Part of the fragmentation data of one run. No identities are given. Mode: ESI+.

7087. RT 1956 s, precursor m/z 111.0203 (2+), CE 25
202.0777 / 230; 173.5438 / 124; 148.6913 / 75; 143.7006 / 68; 116.9715 / 66; 115.9639 / 84; 114.1814 / 62; 111.0202 / 75; 108.5175 / 75; 99.5123 / 71; 97.0096 / 170; 89.8316 / 57; 89.0471 / 58; 85.1110 / 60; 73.6804 / 65; 72.4416 / 71; 70.0688 / 55; 69.0448 / 999; 63.5515 / 61; 60.5790 / 58; 56.3112 / 55.

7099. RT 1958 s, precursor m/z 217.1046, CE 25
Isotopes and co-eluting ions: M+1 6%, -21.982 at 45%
217.1046 / 999; 202.0777 / 168; 150.9637 / 62; 150.9345 / 71; 150.9259 / 62; 86.9760 / 57.

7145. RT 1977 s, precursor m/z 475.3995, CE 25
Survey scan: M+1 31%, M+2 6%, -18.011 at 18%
475.4007 / 381; 430.3193 / 40; 414.3215 / 61; 408.3012 / 36; 407.3004 / 123; 392.3078 / 45; 391.3065 / 320; 346.2444 / 33; 280.8691 / 32; 262.1292 / 144; 246.1328 / 36; 240.1143 / 65; 239.1131 / 686; 223.1183 / 114; 214.1770 / 31; 202.0777 / 117; 194.0300 / 284; 178.0347 / 55; 172.0132 / 92; 171.0139 / 999; 155.0189 / 125; 119.8374 / 38.

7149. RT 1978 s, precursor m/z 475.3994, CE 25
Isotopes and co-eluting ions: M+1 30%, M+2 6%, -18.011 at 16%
475.4005 / 332; 458.3901 / 79; 457.3920 / 54; 392.3065 / 46; 391.3067 / 86; 278.8782 / 41; 240.1132 / 45; 239.1130 / 195; 225.1129 / 48; 221.1025 / 113; 202.0777 / 125; 173.0107 / 64; 172.0134 / 110; 171.0139 / 999; 162.0393 / 38; 155.0189 / 174; 153.0033 / 257; 150.9344 / 83; 150.9279 / 40; 87.0965 / 36.

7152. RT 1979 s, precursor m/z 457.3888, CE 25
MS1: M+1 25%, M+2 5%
335.7866 / 276; 286.1371 / 271; 266.3286 / 265; 202.0777 / 999; 197.0413 / 284; 162.0605 / 264; 161.1136 / 259; 112.8727 / 230; 99.9595 / 247; 88.0757 / 440.

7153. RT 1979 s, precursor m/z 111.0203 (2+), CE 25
218.1177 / 58; 212.9263 / 68; 202.0777 / 196; 190.4181 / 57; 173.5474 / 205; 172.7277 / 57; 123.6763 / 57; 115.9641 / 126; 99.5121 / 153; 88.0043 / 274; 84.2932 / 57; 77.1886 / 50; 70.0591 / 57; 70.0483 / 84; 69.0448 / 999; 65.2868 / 64; 64.4642 / 51; 61.2782 / 52; 55.6061 / 54.

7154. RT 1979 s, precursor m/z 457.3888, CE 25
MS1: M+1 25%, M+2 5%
317.7474 / 315; 263.0313 / 272; 202.0777 / 999; 150.9388 / 448; 150.9293 / 401; 83.0003 / 244.

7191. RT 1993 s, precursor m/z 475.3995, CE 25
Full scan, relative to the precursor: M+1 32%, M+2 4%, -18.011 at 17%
475.3997 / 326; 457.3887 / 56; 392.3081 / 48; 391.3062 / 136; 389.2904 / 22; 240.1141 / 36; 239.1129 / 255; 223.1181 / 71; 221.1024 / 88; 202.0777 / 51; 194.0297 / 45; 172.0137 / 63; 171.0139 / 999; 155.0190 / 205; 153.0034 / 298; 137.0085 / 55.

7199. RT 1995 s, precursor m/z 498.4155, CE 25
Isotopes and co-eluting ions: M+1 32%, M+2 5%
498.4149 / 26; 476.4022 / 198; 475.3996 / 642; 414.3217 / 47; 407.3008 / 55; 392.3075 / 41; 391.3057 / 188; 262.1289 / 82; 246.1338 / 34; 240.1149 / 30; 239.1129 / 384; 223.1181 / 71; 202.0777 / 25; 194.0300 / 224; 178.0349 / 51; 172.0137 / 49; 171.0139 / 999; 155.0190 / 157; 153.0034 / 27.

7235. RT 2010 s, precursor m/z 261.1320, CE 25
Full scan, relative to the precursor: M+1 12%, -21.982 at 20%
261.1310 / 999; 210.8912 / 68; 202.0777 / 240; 180.0743 / 56; 150.9398 / 116; 150.9329 / 120; 87.1195 / 58.

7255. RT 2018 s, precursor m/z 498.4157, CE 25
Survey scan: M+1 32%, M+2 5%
476.4019 / 189; 475.3993 / 557; 457.3897 / 24; 414.3215 / 40; 408.3029 / 21; 407.3007 / 106; 392.3080 / 76; 391.3057 / 314; 262.1289 / 95; 246.1340 / 41; 240.1142 / 66; 239.1129 / 625; 223.1181 / 110; 194.0300 / 156; 178.0350 / 32; 172.0137 / 69; 171.0139 / 999; 155.0190 / 151; 153.0033 / 30.

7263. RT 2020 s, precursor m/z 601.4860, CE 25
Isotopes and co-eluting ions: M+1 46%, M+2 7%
601.4877 / 999; 529.5031 / 65; 461.1091 / 66; 389.4402 / 75; 299.0799 / 65; 283.0847 / 81; 281.1066 / 77; 267.0883 / 87; 229.0013 / 363; 214.9857 / 145; 213.0067 / 178; 202.0777 / 222; 197.0116 / 113; 188.0972 / 60; 175.0731 / 77; 150.9414 / 70; 150.9335 / 124.

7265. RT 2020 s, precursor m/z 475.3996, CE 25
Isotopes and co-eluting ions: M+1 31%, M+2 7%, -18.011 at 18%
475.4009 / 999; 457.3887 / 70; 407.3023 / 60; 391.3062 / 144; 348.0806 / 33; 262.1284 / 36; 255.0123 / 33; 239.1131 / 319; 223.1173 / 32; 202.0777 / 98; 199.2016 / 34; 194.0297 / 137; 173.9688 / 30; 172.0133 / 51; 171.0139 / 861; 159.9867 / 28; 155.0190 / 168; 114.8748 / 27; 99.9977 / 27.

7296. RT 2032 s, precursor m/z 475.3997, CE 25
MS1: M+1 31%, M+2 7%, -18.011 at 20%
475.4003 / 72; 459.2770 / 29; 391.3069 / 30; 266.1237 / 25; 262.1289 / 29; 239.1130 / 179; 223.1192 / 43; 202.0777 / 96; 194.0299 / 165; 173.0109 / 70; 172.0137 / 197; 171.0140 / 999; 160.9349 / 26; 157.0160 / 44; 155.0190 / 174; 154.8684 / 26; 68.0422 / 25.

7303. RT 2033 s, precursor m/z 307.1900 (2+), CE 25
583.2972 / 291; 522.6387 / 270; 314.7798 / 275; 312.4671 / 285; 282.8143 / 267; 248.3458 / 274; 224.2016 / 266; 202.0777 / 999; 185.3115 / 306; 173.5483 / 519; 109.5467 / 233; 108.8553 / 267; 106.2385 / 257; 102.4353 / 251; 96.6808 / 282.

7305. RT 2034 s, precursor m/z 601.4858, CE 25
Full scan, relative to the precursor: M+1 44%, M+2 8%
601.4870 / 999; 486.3695 / 22; 299.0801 / 23; 297.1011 / 20; 283.0848 / 31; 281.1057 / 46; 267.0900 / 28; 252.0177 / 25; 248.9909 / 10; 247.0122 / 69; 238.0014 / 11; 236.0224 / 12; 232.9965 / 39; 230.9808 / 15; 230.0014 / 20; 229.0015 / 203; 214.9859 / 74; 213.0066 / 75; 202.0777 / 18; 198.9910 / 22; 197.0117 / 50; 175.0729 / 16.

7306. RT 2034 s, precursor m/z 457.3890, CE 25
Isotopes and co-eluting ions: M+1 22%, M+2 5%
353.7970 / 286; 235.2116 / 297; 202.0777 / 999; 171.0138 / 399; 137.8415 / 259; 128.1718 / 298; 103.0267 / 361; 91.9919 / 277; 80.0763 / 255.

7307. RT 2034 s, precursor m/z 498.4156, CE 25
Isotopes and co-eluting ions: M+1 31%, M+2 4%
476.4018 / 320; 475.3995 / 999; 458.3917 / 53; 457.3893 / 144; 407.3004 / 29; 392.3081 / 43; 391.3057 / 149; 239.1129 / 223; 223.1181 / 64; 221.1025 / 116; 202.0777 / 29; 194.0300 / 21; 172.0139 / 34; 171.0139 / 566; 155.0191 / 103; 153.0034 / 188; 137.0085 / 28.

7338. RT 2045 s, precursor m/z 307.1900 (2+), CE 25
371.4530 / 299; 295.5911 / 334; 277.9779 / 279; 259.6575 / 265; 228.2903 / 254; 202.0777 / 972; 173.5428 / 999; 144.1549 / 264; 141.2644 / 261; 133.8107 / 265; 79.6937 / 259.

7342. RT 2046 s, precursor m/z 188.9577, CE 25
165.9419 / 39; 156.0261 / 26; 150.9345 / 52; 147.9309 / 364; 141.8719 / 31; 106.9045 / 999; 59.9777 / 25; 58.9757 / 27.

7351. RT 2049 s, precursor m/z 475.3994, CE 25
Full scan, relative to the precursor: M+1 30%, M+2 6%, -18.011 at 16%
420.2366 / 288; 393.3052 / 303; 250.1935 / 263; 244.9692 / 242; 241.1103 / 339; 239.1122 / 375; 202.0777 / 999; 173.0109 / 609; 171.0140 / 921.

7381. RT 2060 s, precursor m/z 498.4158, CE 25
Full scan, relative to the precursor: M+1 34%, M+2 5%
476.4020 / 27; 475.3994 / 90; 407.3004 / 48; 392.3077 / 30; 391.3057 / 122; 262.1288 / 44; 240.1143 / 40; 239.1129 / 356; 223.1180 / 62; 194.0299 / 122; 178.0350 / 25; 172.0137 / 60; 171.0139 / 999; 155.0190 / 159; 153.0033 / 36.

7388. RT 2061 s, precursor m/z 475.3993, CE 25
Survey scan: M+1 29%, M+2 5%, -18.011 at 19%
475.4005 / 999; 457.3900 / 33; 434.2994 / 32; 433.3003 / 35; 407.3003 / 34; 398.1129 / 25; 391.3058 / 66; 262.1286 / 26; 239.1131 / 253; 223.1177 / 61; 202.0777 / 76; 194.0298 / 107; 172.0133 / 58; 171.0139 / 888; 155.0190 / 123; 153.0039 / 30; 136.0064 / 21.

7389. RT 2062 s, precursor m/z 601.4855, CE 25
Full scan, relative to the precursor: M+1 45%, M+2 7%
601.4868 / 999; 544.0530 / 14; 530.9592 / 16; 486.3712 / 25; 404.3423 / 14; 299.0802 / 14; 283.0854 / 23; 281.1052 / 41; 267.0897 / 43; 233.2972 / 14; 230.0013 / 17; 229.0015 / 177; 214.9860 / 70; 213.0066 / 66; 202.0777 / 51; 197.0116 / 47; 179.9943 / 15; 128.1087 / 15.

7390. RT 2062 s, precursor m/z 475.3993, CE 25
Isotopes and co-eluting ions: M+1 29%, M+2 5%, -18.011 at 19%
475.4006 / 999; 459.3894 / 93; 458.3933 / 203; 457.3902 / 235; 392.3084 / 85; 391.3079 / 157; 361.1870 / 72; 239.1129 / 243; 232.1916 / 77; 223.1173 / 148; 221.1028 / 180; 202.0777 / 239; 172.0134 / 137; 171.0139 / 882; 155.0192 / 122; 153.0035 / 183; 150.9373 / 121; 150.9290 / 80; 69.0046 / 65.

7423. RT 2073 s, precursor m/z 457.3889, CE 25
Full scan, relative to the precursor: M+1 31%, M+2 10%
291.2076 / 283; 234.9335 / 308; 202.0777 / 999; 171.0138 / 550; 116.0971 / 336; 84.0520 / 251.

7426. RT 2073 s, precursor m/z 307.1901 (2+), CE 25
594.2669 / 284; 444.0910 / 273; 354.1508 / 260; 296.3260 / 261; 202.0777 / 999; 187.8585 / 296; 184.9258 / 273; 173.5435 / 316; 157.5617 / 303; 133.7668 / 242; 122.5096 / 275; 102.0640 / 267; 93.0841 / 272; 80.6196 / 260.

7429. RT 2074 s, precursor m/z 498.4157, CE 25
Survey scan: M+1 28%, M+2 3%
476.4019 / 33; 475.3996 / 110; 391.3057 / 44; 262.1288 / 21; 239.1129 / 176; 223.1181 / 30; 194.0299 / 126; 178.0349 / 26; 172.0137 / 64; 171.0139 / 999; 155.0190 / 152; 153.0034 / 36.

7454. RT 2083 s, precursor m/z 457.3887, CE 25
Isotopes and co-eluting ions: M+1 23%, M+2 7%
284.0434 / 221; 245.0514 / 249; 239.1127 / 414; 202.0777 / 804; 193.8992 / 211; 171.0139 / 999; 150.9315 / 277; 88.0757 / 448.

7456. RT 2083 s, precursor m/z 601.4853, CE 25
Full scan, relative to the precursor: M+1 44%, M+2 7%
601.4868 / 999; 299.0800 / 41; 297.1008 / 57; 283.0847 / 56; 282.1066 / 54; 281.1057 / 101; 267.0902 / 80; 253.0184 / 38; 252.0178 / 79; 248.9913 / 36; 248.0120 / 40; 247.0121 / 181; 232.9963 / 126; 230.9984 / 65; 230.0015 / 141; 229.0015 / 627; 215.9859 / 39; 214.9859 / 215; 214.0065 / 56; 213.0066 / 240; 198.9908 / 69; 197.0117 / 124.

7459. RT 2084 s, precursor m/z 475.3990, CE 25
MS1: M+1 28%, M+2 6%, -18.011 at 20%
475.3998 / 999; 457.3911 / 37; 434.3017 / 20; 391.3058 / 61; 262.1291 / 32; 239.1130 / 213; 223.1182 / 31; 202.0777 / 26; 194.0299 / 127; 178.0349 / 26; 172.0135 / 74; 171.0139 / 958; 155.0190 / 150; 153.0033 / 32.

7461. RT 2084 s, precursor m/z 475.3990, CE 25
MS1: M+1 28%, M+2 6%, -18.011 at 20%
475.4009 / 594; 458.3937 / 124; 457.3900 / 66; 407.3038 / 36; 392.3085 / 79; 391.3065 / 102; 240.1161 / 66; 239.1131 / 205; 224.1195 / 35; 223.1182 / 47; 221.1028 / 131; 202.0777 / 83; 194.0300 / 48; 173.0108 / 70; 172.0135 / 113; 171.0139 / 999; 155.0189 / 161; 154.0026 / 53; 153.0034 / 296; 150.9380 / 34; 137.0088 / 33; 89.0596 / 39.

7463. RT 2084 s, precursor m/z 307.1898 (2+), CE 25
534.1434 / 220; 437.9709 / 236; 337.8153 / 215; 324.5629 / 245; 316.5318 / 274; 311.7994 / 247; 206.5007 / 198; 202.0777 / 719; 173.5451 / 999; 171.0142 / 331; 157.3789 / 208; 149.1319 / 230; 138.7877 / 210; 126.1995 / 210; 126.1934 / 221; 101.0591 / 209; 98.0556 / 194; 82.1973 / 206.

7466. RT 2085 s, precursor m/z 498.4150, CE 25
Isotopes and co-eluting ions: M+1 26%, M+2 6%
498.4152 / 31; 476.4018 / 307; 475.3994 / 999; 457.3895 / 36; 414.3216 / 28; 407.3005 / 73; 392.3082 / 51; 391.3057 / 212; 262.1288 / 65; 246.1340 / 21; 240.1141 / 42; 239.1129 / 436; 223.1180 / 90; 194.0300 / 112; 178.0350 / 22; 172.0136 / 40; 171.0139 / 704; 155.0190 / 113; 153.0034 / 27.

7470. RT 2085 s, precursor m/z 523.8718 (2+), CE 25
891.1589 / 119; 767.8614 / 125; 747.8738 / 127; 523.8743 / 197; 504.3614 / 165; 503.8606 / 377; 503.3620 / 438; 502.8634 / 999; 502.3638 / 661; 493.3598 / 121; 367.5399 / 110; 361.4746 / 136; 324.4637 / 117; 298.9211 / 140; 298.9018 / 129; 273.8052 / 102; 202.0777 / 342; 194.8977 / 119; 182.5096 / 93; 173.5455 / 200; 158.1844 / 94; 146.6558 / 86.

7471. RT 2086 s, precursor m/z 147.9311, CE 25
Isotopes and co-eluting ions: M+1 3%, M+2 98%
124.9674 / 44; 123.9643 / 999; 106.9046 / 42; 105.9540 / 65; 78.0993 / 35; 64.9273 / 283.

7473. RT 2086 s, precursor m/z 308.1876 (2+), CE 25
406.5383 / 326; 325.5135 / 305; 243.9226 / 286; 220.9063 / 481; 202.0777 / 999; 195.4413 / 374; 173.5464 / 878; 163.0763 / 326; 141.7787 / 401; 105.7360 / 326; 83.8983 / 288.

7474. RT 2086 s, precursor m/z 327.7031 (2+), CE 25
418.1872 / 274; 335.1006 / 513; 321.0851 / 266; 307.6907 / 262; 307.1904 / 249; 296.6808 / 556; 296.1834 / 515; 295.6822 / 907; 287.6752 / 505; 287.1783 / 366; 286.6769 / 999; 284.1745 / 337; 277.0219 / 236; 275.6701 / 227; 275.1700 / 318; 274.6701 / 367; 274.1718 / 470; 265.6656 / 224; 202.0777 / 235; 174.9922 / 224; 171.0141 / 229; 98.9840 / 451.

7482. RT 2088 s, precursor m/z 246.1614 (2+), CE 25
453.9409 / 227; 306.2863 / 273; 236.3877 / 213; 232.0664 / 237; 225.5419 / 281; 225.3534 / 220; 203.1384 / 350; 202.0777 / 823; 193.7227 / 248; 173.8519 / 248; 173.5400 / 304; 160.9436 / 268; 145.5660 / 234; 124.0869 / 999; 123.4073 / 217; 116.7376 / 218; 114.4548 / 208; 95.6824 / 247.

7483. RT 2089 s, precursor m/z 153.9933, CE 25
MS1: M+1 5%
140.9755 / 78; 137.9676 / 50; 135.9699 / 171; 130.9773 / 157; 119.9569 / 48; 118.9670 / 75; 117.9594 / 340; 113.0345 / 42; 113.0167 / 41; 112.9667 / 645; 112.0179 / 159; 102.0106 / 35; 101.0114 / 120; 100.0140 / 33; 99.0060 / 88; 98.0072 / 254; 90.0008 / 308; 89.9509 / 141; 89.0020 / 999; 80.9954 / 28; 79.9967 / 70; 71.9403 / 542.

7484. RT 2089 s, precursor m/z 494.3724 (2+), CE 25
564.7375 / 359; 541.6379 / 357; 513.0488 / 308; 494.3731 / 356; 485.2637 / 295; 474.8582 / 272; 437.6523 / 305; 297.5286 / 319; 212.6559 / 271; 209.5575 / 322; 202.0777 / 999; 200.5703 / 255; 173.5427 / 345; 170.8842 / 288; 170.2557 / 226; 150.9360 / 201; 143.5343 / 255; 140.0005 / 218; 135.1988 / 216; 128.5638 / 204; 111.5704 / 204; 104.8878 / 231.

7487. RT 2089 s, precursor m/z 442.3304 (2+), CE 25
680.0194 / 299; 598.8759 / 339; 401.7756 / 384; 401.2740 / 508; 364.9688 / 317; 324.2404 / 360; 288.5033 / 279; 271.9486 / 324; 202.0777 / 999; 188.6867 / 284; 186.2260 / 258; 176.4766 / 297; 173.5423 / 291; 150.9371 / 366; 149.0840 / 304; 140.4648 / 234; 138.2706 / 217; 125.6183 / 259; 125.4718 / 242; 108.2765 / 179; 103.0487 / 184; 96.8387 / 167.

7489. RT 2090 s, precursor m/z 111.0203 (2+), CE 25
156.9906 / 114; 139.9878 / 49; 138.9800 / 72; 134.9724 / 41; 133.9746 / 292; 131.5334 / 28; 120.0254 / 32; 116.9718 / 154; 116.9618 / 31; 115.9640 / 448; 111.0202 / 299; 109.0192 / 27; 108.5175 / 572; 106.0148 / 214; 100.0111 / 115; 99.5121 / 373; 97.5082 / 36; 97.0095 / 999; 88.5032 / 146; 88.0042 / 151; 86.5056 / 28; 69.0448 / 46.

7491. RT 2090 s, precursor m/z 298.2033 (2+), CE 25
552.6326 / 313; 486.4765 / 314; 283.8073 / 296; 282.5092 / 355; 266.6842 / 375; 257.1784 / 620; 236.3154 / 294; 202.0777 / 999; 181.8945 / 299; 167.8238 / 286; 167.1416 / 289; 150.9602 / 312; 150.9492 / 276; 150.9371 / 456; 123.4355 / 284; 121.3991 / 303; 109.2884 / 299; 104.3920 / 290; 97.8941 / 318; 80.7769 / 321; 79.2955 / 323; 76.8997 / 270.

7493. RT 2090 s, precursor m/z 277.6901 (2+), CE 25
544.0049 / 337; 469.3929 / 318; 290.3515 / 340; 283.7619 / 355; 202.0777 / 999; 173.5441 / 915; 168.4107 / 357; 100.8042 / 301.

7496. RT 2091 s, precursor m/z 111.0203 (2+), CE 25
158.9860 / 84; 156.9906 / 143; 138.9799 / 85; 135.9700 / 218; 133.9746 / 307; 118.9672 / 89; 117.9594 / 330; 116.9718 / 185; 115.9640 / 515; 111.0202 / 304; 109.5152 / 428; 108.5175 / 603; 107.0125 / 179; 106.0148 / 264; 100.5099 / 273; 100.0111 / 200; 99.5122 / 381; 98.0072 / 781; 97.0095 / 999; 89.0020 / 121; 88.5032 / 292; 88.0043 / 140.

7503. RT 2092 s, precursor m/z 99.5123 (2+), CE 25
101.0596 / 25; 83.0855 / 35; 60.0444 / 999; 59.0603 / 34; 55.0543 / 88.

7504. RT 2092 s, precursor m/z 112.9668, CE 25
104.9517 / 25; 101.0115 / 22; 100.9567 / 32; 99.0061 / 47; 98.0072 / 321; 90.0008 / 207; 89.0020 / 999; 79.9968 / 48; 66.0158 / 21; 62.9291 / 20; 59.9303 / 42.

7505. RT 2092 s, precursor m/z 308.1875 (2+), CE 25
403.8488 / 280; 334.9151 / 276; 321.5471 / 278; 273.7612 / 286; 250.9667 / 301; 220.9063 / 804; 202.0777 / 999; 176.9343 / 275; 174.7195 / 307; 173.5465 / 303; 153.8625 / 303; 150.9437 / 262; 150.9322 / 282; 150.8669 / 314; 140.4142 / 270; 137.6471 / 270; 101.1916 / 265; 98.6556 / 258.

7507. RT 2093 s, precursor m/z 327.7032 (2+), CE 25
418.1873 / 200; 335.1006 / 570; 321.0848 / 321; 308.1887 / 300; 307.6911 / 383; 307.1904 / 634; 296.6801 / 482; 296.1834 / 631; 295.6825 / 999; 294.6852 / 205; 293.1793 / 235; 286.6767 / 219; 284.6746 / 201; 284.1752 / 296; 283.6761 / 237; 283.1767 / 339; 277.0221 / 246; 263.8904 / 392; 174.9920 / 394; 171.0139 / 190; 98.9841 / 699; 85.1011 / 192.

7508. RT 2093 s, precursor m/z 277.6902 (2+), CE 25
496.8721 / 53; 463.1717 / 62; 333.0519 / 49; 233.0698 / 63; 202.0777 / 161; 173.5445 / 65; 150.9361 / 82; 149.0232 / 999; 136.5033 / 48; 117.9364 / 56; 95.6977 / 43.

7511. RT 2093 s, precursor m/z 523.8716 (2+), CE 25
712.3165 / 99; 659.3440 / 130; 561.9084 / 106; 523.8728 / 134; 504.3607 / 457; 503.8629 / 574; 503.3622 / 704; 502.8634 / 999; 502.3636 / 708; 493.8606 / 120; 313.5970 / 118; 305.2761 / 99; 283.8631 / 103; 251.0095 / 105; 202.0777 / 350; 178.7663 / 91; 173.5503 / 163; 173.5427 / 245; 167.9306 / 101; 167.5566 / 90; 150.7135 / 100; 114.1340 / 103.

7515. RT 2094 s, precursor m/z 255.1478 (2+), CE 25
355.6397 / 301; 228.1015 / 285; 210.0922 / 285; 202.0777 / 999; 173.5457 / 347; 169.9116 / 294; 150.9547 / 335; 150.9378 / 488; 131.3539 / 262; 108.7134 / 289; 105.8298 / 288; 105.1746 / 303; 102.1699 / 314; 101.2557 / 293; 88.5441 / 309; 82.2010 / 263; 72.9106 / 386.

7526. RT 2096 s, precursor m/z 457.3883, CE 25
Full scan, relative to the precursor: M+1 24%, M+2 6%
347.8889 / 237; 336.1700 / 195; 330.0734 / 196; 291.0053 / 184; 202.0777 / 648; 183.9190 / 191; 171.0138 / 999; 153.0033 / 321; 150.9384 / 194; 94.0511 / 176; 88.0758 / 260; 82.0024 / 176.

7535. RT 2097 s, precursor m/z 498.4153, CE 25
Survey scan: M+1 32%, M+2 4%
498.4151 / 37; 476.4017 / 308; 475.3993 / 999; 457.3900 / 36; 407.3004 / 43; 392.3081 / 30; 391.3056 / 124; 262.1289 / 41; 240.1144 / 29; 239.1129 / 274; 223.1180 / 52; 194.0300 / 98; 178.0350 / 23; 172.0136 / 50; 171.0138 / 751; 155.0190 / 121; 153.0034 / 29.

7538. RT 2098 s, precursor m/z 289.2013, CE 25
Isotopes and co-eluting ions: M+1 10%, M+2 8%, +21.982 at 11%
256.0382 / 331; 244.7699 / 313; 227.2010 / 510; 202.0777 / 999; 171.0137 / 641; 57.0698 / 332.

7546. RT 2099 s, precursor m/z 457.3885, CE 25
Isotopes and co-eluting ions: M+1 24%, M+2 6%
339.0656 / 322; 313.1733 / 291; 290.2850 / 283; 230.0457 / 363; 202.0777 / 999; 171.0138 / 434; 169.7977 / 278; 150.9512 / 479; 150.9400 / 329; 77.0185 / 314; 74.0895 / 300; 70.8834 / 288.

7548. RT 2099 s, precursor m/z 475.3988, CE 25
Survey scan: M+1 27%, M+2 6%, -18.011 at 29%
475.3997 / 999; 457.3908 / 44; 434.3008 / 25; 414.3219 / 24; 407.3013 / 38; 392.3084 / 37; 391.3059 / 149; 262.1291 / 46; 240.1143 / 33; 239.1129 / 330; 223.1180 / 60; 194.0300 / 102; 178.0350 / 23; 172.0136 / 48; 171.0139 / 819; 155.0190 / 122; 153.0035 / 25.

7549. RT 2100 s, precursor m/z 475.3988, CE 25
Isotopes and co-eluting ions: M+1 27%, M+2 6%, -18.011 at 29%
475.3999 / 905; 459.3912 / 48; 458.3918 / 137; 457.3893 / 106; 393.3043 / 31; 392.3079 / 123; 391.3059 / 191; 389.2906 / 28; 240.1143 / 82; 239.1130 / 326; 223.1179 / 84; 222.1030 / 32; 221.1024 / 150; 202.0777 / 45; 194.0298 / 36; 173.0108 / 86; 172.0137 / 130; 171.0139 / 999; 155.0190 / 168; 154.0029 / 44; 153.0033 / 284; 137.0086 / 41.

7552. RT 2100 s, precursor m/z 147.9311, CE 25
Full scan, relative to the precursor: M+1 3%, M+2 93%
124.9676 / 30; 123.9642 / 999; 105.9537 / 106; 102.0550 / 23; 101.0598 / 20; 97.0076 / 21; 84.0445 / 25; 64.9273 / 400.

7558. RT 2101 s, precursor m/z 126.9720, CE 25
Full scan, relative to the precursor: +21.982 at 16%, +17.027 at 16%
108.0444 / 999; 88.0060 / 835; 87.0232 / 713; 56.9018 / 844.

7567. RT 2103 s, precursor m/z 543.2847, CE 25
520.9688 / 42; 503.3608 / 146; 502.9572 / 107; 502.8621 / 45; 497.9525 / 180; 479.9417 / 126; 289.9964 / 65; 266.9805 / 20; 202.0777 / 43; 158.9862 / 29; 156.9905 / 52; 136.0081 / 29; 133.9747 / 160; 133.9697 / 40; 116.9718 / 282; 115.9640 / 999; 98.9613 / 33.

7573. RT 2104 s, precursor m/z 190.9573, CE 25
190.9575 / 39; 169.0346 / 48; 167.9413 / 107; 167.0555 / 82; 150.0264 / 21; 149.9530 / 26; 149.9306 / 458; 149.0232 / 141; 144.9820 / 38; 131.9744 / 21; 126.9719 / 42; 121.9660 / 60; 113.9638 / 28; 108.9042 / 999; 106.9045 / 38; 105.9629 / 88.

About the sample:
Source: Homo sapiens
MS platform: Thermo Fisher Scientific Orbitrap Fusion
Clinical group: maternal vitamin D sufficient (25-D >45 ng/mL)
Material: breast milk
Extract: methanol
Run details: chromatography: Reversed phase; Phenomenex Luna C18 (100 mm x 1 mm, 3-micron, 100 angstrom Pore); vitamin d status: High
Dataset: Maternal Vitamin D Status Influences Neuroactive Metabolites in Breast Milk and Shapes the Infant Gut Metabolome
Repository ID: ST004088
